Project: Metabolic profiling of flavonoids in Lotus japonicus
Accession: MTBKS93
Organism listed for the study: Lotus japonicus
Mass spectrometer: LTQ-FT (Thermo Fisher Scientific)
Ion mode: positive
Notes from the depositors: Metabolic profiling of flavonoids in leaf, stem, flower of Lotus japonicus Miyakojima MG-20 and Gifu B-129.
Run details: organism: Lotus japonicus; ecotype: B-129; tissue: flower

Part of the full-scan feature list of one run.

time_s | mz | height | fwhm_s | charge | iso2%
2992 | 810.419 | 2.4e5 | 543 | 1 | -
2996 | 1123.686 | 2.7e5 | 318 | 1 | -
3003 | 260.114 | 2.3e5 | 4 | 1 | -
3004 | 609.284 | 2.6e5 | 4 | - | -
3004 | 282.280 | 2.0e5 | 5 | 1 | -
3012 | 380.035 | 2.2e5 | 5 | - | -
3014 | 260.114 | 2.7e5 | 5 | 1 | -
3015 | 378.038 | 6.9e5 | 6 | - | -
3015 | 609.285 | 4.3e5 | 6 | 1 | 7
3076 | 609.284 | 3.9e5 | 9 | 1 | -
3076 | 810.420 | 2.7e5 | 11 | 1 | -
3076 | 480.986 | 2.2e5 | 9 | 1 | 52
3089 | 609.285 | 5.1e5 | 43 | 1 | 6
3089 | 478.992 | 2.1e5 | 11 | 1 | -
3094 | 810.420 | 3.2e5 | 27 | 2 | -
3106 | 816.990 | 2.8e5 | 27 | - | -
3106 | 814.993 | 2.7e5 | 27 | - | -
3107 | 478.989 | 2.0e5 | 25 | - | -
3114 | 480.987 | 2.9e5 | 20 | - | -
3140 | 478.990 | 1.9e5 | 11 | - | -
3141 | 480.987 | 2.9e5 | 11 | 1 | 50
3151 | 814.993 | 2.8e5 | 17 | 1 | 99
3151 | 810.921 | 2.8e5 | 17 | 1 | -
3155 | 810.420 | 3.2e5 | 17 | - | -
3167 | 480.992 | 3.3e5 | 18 | 1 | -
3169 | 478.997 | 2.1e5 | 8 | 1 | -
3171 | 480.986 | 2.8e5 | 7 | 1 | -
3171 | 478.990 | 1.9e5 | 6 | - | -
3178 | 816.997 | 2.8e5 | 13 | - | -
3179 | 810.420 | 3.0e5 | 11 | 2 | -
3179 | 480.986 | 3.0e5 | 12 | 1 | 53
3182 | 810.920 | 2.6e5 | 13 | 1 | -
3193 | 814.993 | 3.1e5 | 26 | 1 | 102
3193 | 818.987 | 1.7e5 | 4 | - | -
3193 | 609.285 | 4.9e5 | 29 | - | -
3193 | 480.987 | 2.9e5 | 10 | - | -
3193 | 478.989 | 2.0e5 | 11 | - | -
3198 | 810.419 | 3.3e5 | 10 | 2 | -
3205 | 817.001 | 3.0e5 | 15 | - | -
3210 | 810.418 | 3.6e5 | 6 | 2 | -
